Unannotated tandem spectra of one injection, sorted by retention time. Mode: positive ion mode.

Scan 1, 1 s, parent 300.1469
99.1123 12; 181.1928 3; 225.0513 12; 240.1293 6; 255.3229 19
269.2052 4; 283.2719 100

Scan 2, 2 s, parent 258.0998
130.1218 1; 168.1419 1; 195.1364 1; 197.8753 1; 243.7845 2
258.0968 100

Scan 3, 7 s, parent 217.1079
111.1224 8; 129.1113 4; 155.0868 93; 173.1651 100; 199.1009 63

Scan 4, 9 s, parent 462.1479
243.2964 3; 309.6826 3; 330.2355 7; 343.1171 8; 400.2996 6
403.8912 4; 426.4958 5; 443.6977 16; 445.2060 100

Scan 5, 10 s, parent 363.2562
99.1201 59; 119.0087 5; 149.1216 58; 195.1276 10; 245.8611 9
247.1496 100; 265.2412 16; 275.2201 4; 278.0078 4; 279.0293 10
281.0319 35; 288.2020 5; 299.9766 6; 303.2310 8; 305.1692 9
317.3050 6; 332.2178 11; 341.0628 4

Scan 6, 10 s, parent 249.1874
103.9700 5; 118.0782 27; 133.1013 7; 137.9807 5; 145.1904 6
161.0965 100; 176.1189 12; 189.7789 5; 203.1416 5; 207.9146 5
209.1333 6

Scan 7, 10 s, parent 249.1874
92.9599 5; 121.1181 4; 133.0946 10; 175.1023 13; 176.1142 100
189.2000 4; 193.2295 6; 203.1507 11

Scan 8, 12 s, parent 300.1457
130.1666 30; 133.0638 8; 183.2317 10; 223.2221 16; 224.2067 6
225.2513 19; 242.0743 5; 243.1945 20; 281.1925 29; 282.2911 100

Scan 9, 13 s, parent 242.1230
179.1228 24; 181.2112 25; 214.1809 21; 224.2363 100

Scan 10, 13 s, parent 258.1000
163.0301 1; 239.0807 1; 241.7633 1; 258.0968 100

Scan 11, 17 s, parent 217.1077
89.0915 5; 111.0095 19; 126.9591 3; 129.0905 10; 131.0172 6
135.0233 9; 143.1420 8; 147.1100 12; 155.1444 100; 158.1713 7
159.0692 9; 161.0860 6; 173.1726 88; 199.1314 81

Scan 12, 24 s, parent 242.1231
81.0756 10; 126.1027 5; 142.1404 44; 155.8792 6; 181.1705 8
207.1587 25; 224.1982 64; 225.1893 100

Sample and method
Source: Homo sapiens
Acquired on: LTQ Orbitrap Velos
Study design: Lipidomics of human HEK293T cells to see how SARS-CoV-2 changes host lipids. Cells were either infected with SARS-CoV-2 or mock-infected, or transfected with individual viral proteins or an empty vector control.
Material: cells
Treatment: viral protein E plasmid
Time: 48 h
Strain: HEK293T
Data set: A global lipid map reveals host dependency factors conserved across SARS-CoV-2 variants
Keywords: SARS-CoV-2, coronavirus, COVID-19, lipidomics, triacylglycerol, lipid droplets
